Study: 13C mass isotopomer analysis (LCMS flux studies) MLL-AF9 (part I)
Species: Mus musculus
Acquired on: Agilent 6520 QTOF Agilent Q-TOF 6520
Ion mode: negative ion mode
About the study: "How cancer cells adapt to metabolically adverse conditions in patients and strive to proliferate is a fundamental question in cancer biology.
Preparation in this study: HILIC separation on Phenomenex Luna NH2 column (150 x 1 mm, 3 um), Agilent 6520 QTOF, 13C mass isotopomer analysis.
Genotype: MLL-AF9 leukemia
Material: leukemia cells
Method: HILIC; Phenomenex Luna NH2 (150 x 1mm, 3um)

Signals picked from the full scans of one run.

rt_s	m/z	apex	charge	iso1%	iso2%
127	116.928	6.8e3	-	-	-
128	653.491	2.1e4	-	-	-
128	611.363	1.8e4	-	-	-
128	655.500	1.3e4	-	-	-
128	223.027	8.8e3	-	-	-
128	165.040	7.9e3	1	15	14
129	491.343	2.5e4	1	40	19
129	654.502	9.2e3	-	-	-
130	421.308	1.1e5	1	24	33
130	996.011	2.4e4	1	21	5
130	527.316	1.8e4	1	44	55
130	805.986	1.7e4	1	14	-
131	587.320	1.5e4	1	49	65
132	435.322	8.5e3	1	29	-
133	955.972	3.5e4	1	19	32
134	459.365	6.8e3	1	32	-
135	635.479	1.3e4	1	41	41
135	681.534	1.0e4	-	-	-
135	661.501	6.3e3	1	49	-
136	441.131	2.4e5	1	31	43
136	449.339	1.3e5	1	27	36
136	677.548	8.0e4	1	53	52
136	233.153	3.6e4	1	17	-
136	473.382	3.3e4	1	33	-
136	635.207	2.0e4	1	48	56
136	321.074	1.9e4	1	24	41
136	641.570	1.2e4	-	-	-
136	515.149	8.9e3	1	43	52
136	395.091	8.3e3	-	-	-
136	709.505	7.6e3	1	53	64
136	663.505	6.9e3	1	51	42
136	685.431	6.1e3	1	69	72
137	405.154	1.2e5	1	31	13
137	285.097	3.2e4	1	23	10
137	467.311	2.6e4	1	27	38
137	701.585	2.3e4	1	56	27
137	599.230	1.9e4	1	52	25
137	425.302	1.5e4	-	-	-
137	119.035	1.1e4	-	-	-
137	479.172	1.1e4	1	41	22
137	359.116	1.1e4	1	34	14
137	453.329	7.7e3	1	27	41
137	427.302	6.2e3	-	-	-
137	649.454	6.0e3	1	56	-
138	519.108	3.8e4	1	40	49
138	271.099	2.5e4	1	21	-
138	465.295	1.3e4	-	-	-
138	525.142	1.2e4	1	44	-
138	501.097	1.1e4	1	37	51
138	345.115	8.6e3	-	-	-
138	399.052	8.4e3	-	-	-
138	724.484	8.1e3	2	63	-
138	211.079	6.1e3	-	-	-
139	235.180	3.4e4	-	-	-
139	557.325	2.2e4	-	-	-
139	528.289	2.0e4	1	34	-
139	345.065	7.3e3	-	-	-
139	236.180	6.7e3	-	-	-
139	478.296	6.2e3	1	34	-
140	554.345	3.8e5	1	28	-
140	530.300	2.6e5	1	27	35
140	480.308	7.9e4	1	27	6
140	580.360	7.5e4	1	31	-
140	566.380	3.2e4	1	34	-
140	552.330	2.5e4	1	32	-
140	255.232	2.1e4	-	-	-
140	506.323	1.7e4	1	32	-
140	526.316	1.6e4	-	-	-
140	1025.636	1.1e4	1	52	43
140	391.287	8.5e3	1	26	-
140	538.349	7.1e3	-	-	-
140	588.260	7.1e3	-	-	-
140	579.343	5.9e3	-	-	-
141	582.376	1.6e5	1	30	15
141	540.365	1.1e5	1	29	-
141	388.154	3.4e4	1	27	-
141	508.339	3.3e4	1	29	15
141	542.343	2.8e4	1	35	-
141	502.270	1.1e4	1	27	-
141	1053.663	1.0e4	1	57	51
141	1011.654	6.4e3	1	57	-
142	558.330	1.3e5	1	29	39
142	466.328	3.2e4	-	-	-
143	516.320	8.7e4	1	28	37
143	568.392	1.7e4	-	-	-
144	544.349	2.3e4	1	29	35
144	332.057	6.5e3	-	-	-
145	277.058	9.4e3	1	21	38
146	842.625	8.4e3	1	53	-
146	390.169	8.2e3	1	26	-
146	782.510	7.4e3	1	42	-
148	700.528	1.8e4	1	48	26
148	473.281	1.1e4	1	31	-
148	808.529	6.1e3	-	-	-
149	421.226	1.2e5	1	22	8
149	111.019	8.9e3	1	11	7
149	653.300	7.1e3	1	38	15
150	321.209	6.2e3	1	23	-
151	307.194	7.4e3	-	-	-
151	337.205	6.2e3	-	-	-
